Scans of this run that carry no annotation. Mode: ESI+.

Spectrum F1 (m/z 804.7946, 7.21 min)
mz,intensity
804.784,100
562.338,46
523.257,49
412.144,70
362.197,77
313.213,55
226.112,46
216.133,61
183.076,45
171.113,45

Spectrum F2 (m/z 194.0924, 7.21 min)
mz,intensity
192.138,8
186.942,9
148.083,10
135.046,100
133.068,8
117.030,8
108.053,11
108.044,16
107.049,38
105.069,12

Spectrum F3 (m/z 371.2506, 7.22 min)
mz,intensity
229.107,17
228.102,24
210.092,29
209.070,18
208.079,49
186.090,41
182.085,23
181.081,21
180.081,100
168.078,18

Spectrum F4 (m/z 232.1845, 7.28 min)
mz,intensity
175.110,6
174.098,15
173.127,14
173.097,100
162.062,7
155.085,8
129.101,8
129.068,19
115.055,33
91.054,14

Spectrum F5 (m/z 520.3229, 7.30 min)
mz,intensity
438.132,11
416.967,10
381.701,10
360.198,10
340.206,10
340.167,100
263.885,10
202.019,10
129.102,15
94.065,11

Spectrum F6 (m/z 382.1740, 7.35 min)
mz,intensity
257.093,85
241.096,72
238.094,100
237.111,53
222.107,44
198.083,54
195.092,56
182.084,49
180.082,54
179.083,53

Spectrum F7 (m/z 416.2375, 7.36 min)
mz,intensity
383.134,32
271.123,29
266.112,35
205.097,29
177.114,36
159.095,32
136.071,53
136.063,100
130.051,40
84.043,56

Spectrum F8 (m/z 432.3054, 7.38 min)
mz,intensity
416.260,19
415.253,100
415.214,12
327.201,14
309.192,17
221.140,17
178.116,13
177.108,35
133.087,42
89.059,49

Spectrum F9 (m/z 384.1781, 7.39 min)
mz,intensity
255.110,11
239.094,26
238.113,16
238.086,100
210.090,32
192.083,11
183.082,12
165.070,40
144.043,14
93.057,9

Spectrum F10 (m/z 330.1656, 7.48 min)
mz,intensity
313.036,100
245.110,45
244.907,29
238.919,26
226.100,28
193.989,27
149.072,55
144.116,25
135.057,35
87.056,32

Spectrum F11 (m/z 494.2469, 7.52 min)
mz,intensity
367.165,31
366.197,29
365.204,21
365.171,100
339.056,24
262.172,22
262.144,35
192.064,22
162.031,44
162.022,71

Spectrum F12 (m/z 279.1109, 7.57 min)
mz,intensity
220.053,28
219.055,29
203.003,31
176.998,40
176.984,94
153.955,26
149.025,100
135.945,80
132.995,35
121.030,29

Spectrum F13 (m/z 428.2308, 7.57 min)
mz,intensity
420.199,17
405.065,17
400.240,17
349.195,26
349.083,18
267.337,17
232.094,24
184.072,100
136.062,41
125.000,22

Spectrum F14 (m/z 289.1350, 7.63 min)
mz,intensity
287.115,37
287.097,36
272.098,38
253.107,34
238.016,100
238.013,65
204.971,31
195.094,44
181.077,45
169.079,47

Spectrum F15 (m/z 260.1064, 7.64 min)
mz,intensity
196.074,32
195.998,50
185.981,40
178.999,34
176.984,100
167.075,38
159.965,67
153.956,31
135.944,25
118.943,25

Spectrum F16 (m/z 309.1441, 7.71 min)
mz,intensity
294.109,37
276.100,27
263.119,100
175.085,35
132.083,27
132.044,44
118.064,25
103.063,29
103.053,26
91.054,23

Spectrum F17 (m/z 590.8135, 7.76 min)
mz,intensity
589.264,53
573.274,53
553.265,58
517.743,42
502.243,44
258.108,44
221.093,60
193.098,100
147.078,46
136.076,89

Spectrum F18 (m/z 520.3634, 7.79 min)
mz,intensity
503.309,100
459.283,13
433.527,9
254.111,10
250.127,12
177.125,13
177.112,24
177.066,9
133.087,17
89.060,16

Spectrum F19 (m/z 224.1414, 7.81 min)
mz,intensity
165.056,100
163.041,14
149.019,18
121.070,26
121.064,21
119.050,18
93.070,89
91.055,73
84.961,16
79.051,16

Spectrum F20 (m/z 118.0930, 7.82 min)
mz,intensity
116.058,64
106.035,81
105.051,100
104.925,61
102.949,61
94.102,19
93.068,75

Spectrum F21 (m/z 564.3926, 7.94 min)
mz,intensity
548.339,21
547.349,55
547.332,100
519.284,14
441.273,11
414.235,14
221.135,12
177.113,27
133.087,34
89.060,20

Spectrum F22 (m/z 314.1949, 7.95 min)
mz,intensity
311.135,14
250.945,15
197.125,14
188.068,53
186.942,14
181.074,14
146.060,22
120.104,26
120.082,100
105.073,38

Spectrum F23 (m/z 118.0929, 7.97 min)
mz,intensity
114.044,100
110.962,57
105.046,89
105.038,68
98.059,70
95.949,16
76.986,22

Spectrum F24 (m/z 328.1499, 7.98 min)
mz,intensity
269.118,13
263.112,15
242.104,45
242.091,100
203.080,13
196.108,14
186.938,22
149.073,70
118.065,18
108.045,21

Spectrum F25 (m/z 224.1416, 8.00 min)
mz,intensity
166.061,13
165.056,100
135.045,9
121.076,9
121.062,36
119.049,12
103.059,14
94.072,12
93.072,45
91.055,50

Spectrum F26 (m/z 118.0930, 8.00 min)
mz,intensity
107.927,39
100.004,32
85.946,100

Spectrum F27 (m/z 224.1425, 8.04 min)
mz,intensity
166.056,11
165.055,100
136.078,10
134.952,9
121.064,22
119.050,11
93.071,31
92.058,12
91.054,34
77.041,9

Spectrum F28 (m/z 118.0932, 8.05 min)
mz,intensity
115.951,34
113.975,39
113.967,23
111.984,35
105.040,100
103.055,73
100.079,33
90.910,42

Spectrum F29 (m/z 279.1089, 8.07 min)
mz,intensity
220.060,25
219.057,38
202.995,32
201.046,22
176.985,77
173.050,32
162.966,34
149.023,100
148.993,24
121.028,30

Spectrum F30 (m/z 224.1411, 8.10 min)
mz,intensity
224.141,23
209.009,16
200.998,10
166.063,10
165.056,100
121.069,33
93.070,95
91.054,63
79.054,16
77.037,10

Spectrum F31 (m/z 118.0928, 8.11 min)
mz,intensity
115.053,85
103.053,100

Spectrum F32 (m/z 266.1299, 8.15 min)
mz,intensity
176.090,37
151.026,37
147.093,58
137.068,63
136.068,40
131.065,28
130.052,54
120.042,46
92.051,100
84.046,49

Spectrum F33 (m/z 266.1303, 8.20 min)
mz,intensity
242.064,25
184.986,26
175.088,62
137.071,75
136.062,24
130.076,28
130.063,30
120.044,40
106.959,24
92.052,100

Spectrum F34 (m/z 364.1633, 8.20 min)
mz,intensity
321.981,16
318.135,16
293.926,17
255.123,19
255.077,100
238.101,25
223.090,18
208.153,18
167.075,32
120.044,23

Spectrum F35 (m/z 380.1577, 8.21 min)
mz,intensity
255.078,93
254.118,40
248.106,39
238.099,100
233.168,33
219.152,35
194.083,72
167.072,39
155.048,43
120.060,43

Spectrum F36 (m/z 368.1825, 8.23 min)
mz,intensity
239.117,12
223.096,36
222.091,100
194.110,13
194.091,33
184.075,21
181.082,13
181.072,13
165.068,11
152.062,11

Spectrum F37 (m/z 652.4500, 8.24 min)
mz,intensity
635.371,100
622.310,43
457.304,49
419.165,44
418.657,42
413.172,40
412.077,41
406.462,43
154.079,40
89.058,63

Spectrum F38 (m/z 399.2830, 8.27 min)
mz,intensity
377.713,18
377.222,19
377.210,15
368.714,12
368.209,20
266.120,13
266.108,15
184.075,100
125.003,23
104.110,24

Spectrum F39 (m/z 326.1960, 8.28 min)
mz,intensity
267.104,96
265.084,95
247.111,72
238.089,61
221.104,81
213.149,81
167.062,67
131.047,91
124.081,60
91.058,100

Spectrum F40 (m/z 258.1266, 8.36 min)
mz,intensity
229.923,26
216.014,22
195.013,34
193.103,22
185.984,25
176.983,100
174.989,31
158.979,28
158.971,32
106.060,26

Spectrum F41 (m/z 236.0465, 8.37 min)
mz,intensity
220.101,100
193.030,28
176.985,28
175.075,30
175.020,30
174.088,26
130.050,28
125.003,64
111.049,27
106.988,45

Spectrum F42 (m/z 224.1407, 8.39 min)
mz,intensity
196.123,9
166.057,28
165.056,100
163.044,10
121.067,41
119.049,15
103.056,17
94.073,9
93.069,59
91.054,45

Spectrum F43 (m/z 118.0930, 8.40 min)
mz,intensity
116.002,70
114.963,78
113.964,63
105.040,100
100.082,43
99.925,68

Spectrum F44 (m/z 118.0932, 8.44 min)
mz,intensity
111.984,63
105.980,100
81.967,31
71.989,28

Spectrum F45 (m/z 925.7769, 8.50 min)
mz,intensity
884.443,14
756.402,16
704.918,21
542.222,14
330.158,16
329.160,35
329.150,49
295.137,14
243.144,23
136.078,100

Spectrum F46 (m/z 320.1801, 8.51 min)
mz,intensity
303.141,24
303.129,29
278.112,15
192.121,15
191.128,54
191.118,100
191.106,44
84.052,25
84.043,41
80.050,24

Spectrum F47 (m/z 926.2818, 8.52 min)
mz,intensity
827.937,77
801.979,49
793.336,63
756.353,70
594.328,51
547.771,49
329.144,100
275.104,86
201.123,66
136.074,61

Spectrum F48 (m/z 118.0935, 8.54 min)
mz,intensity
116.040,100
114.956,33
113.962,64
107.018,85
106.018,91
105.956,33

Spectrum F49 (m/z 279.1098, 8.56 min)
mz,intensity
219.057,37
201.044,31
183.038,23
178.976,24
176.986,100
153.957,26
149.022,99
148.996,19
121.038,20
121.028,18

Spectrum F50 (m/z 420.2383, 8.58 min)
mz,intensity
365.002,22
275.140,30
274.142,100
256.139,57
196.116,32
173.083,34
160.077,23
159.091,23
132.082,52
106.064,40

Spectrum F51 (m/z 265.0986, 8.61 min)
mz,intensity
265.095,31
237.112,23
219.087,88
213.181,23
173.064,25
166.981,23
159.055,26
123.046,23
120.049,64
120.042,100

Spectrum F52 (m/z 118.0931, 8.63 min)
mz,intensity
114.933,55
114.039,26
113.969,38
112.990,41
105.040,60
102.055,36
91.054,95
87.003,76
84.032,19
76.935,100

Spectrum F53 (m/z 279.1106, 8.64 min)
mz,intensity
256.052,21
219.061,46
201.049,20
176.985,100
158.984,17
153.958,25
149.038,32
149.025,82
148.988,19
136.952,20

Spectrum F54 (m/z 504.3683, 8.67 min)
mz,intensity
492.978,17
487.308,100
450.481,19
392.080,19
346.915,18
263.932,19
227.971,17
214.121,17
168.047,18
143.102,20

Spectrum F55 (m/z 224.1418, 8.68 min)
mz,intensity
215.023,9
166.063,17
165.056,100
122.071,8
121.068,15
119.052,17
103.054,15
94.072,13
93.071,39
91.053,51

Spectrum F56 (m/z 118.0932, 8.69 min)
mz,intensity
114.047,58
104.041,100
92.055,63

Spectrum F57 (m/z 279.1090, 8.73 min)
mz,intensity
219.056,31
205.019,39
204.002,23
201.046,30
197.014,23
179.005,32
176.983,73
171.040,23
153.958,35
149.025,100

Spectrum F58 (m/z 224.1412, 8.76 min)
mz,intensity
178.127,8
177.955,11
166.060,9
165.056,100
164.083,10
121.066,49
119.050,19
103.054,12
93.070,31
91.057,59

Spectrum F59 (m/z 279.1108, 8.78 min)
mz,intensity
219.059,41
203.001,19
201.048,20
178.996,41
176.987,48
153.960,19
153.954,16
149.025,100
135.967,15
95.005,15

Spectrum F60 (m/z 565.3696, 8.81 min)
mz,intensity
524.973,22
373.191,63
260.104,100
246.106,25
196.153,31
149.073,26
130.065,21
129.102,48
120.080,23
104.053,57
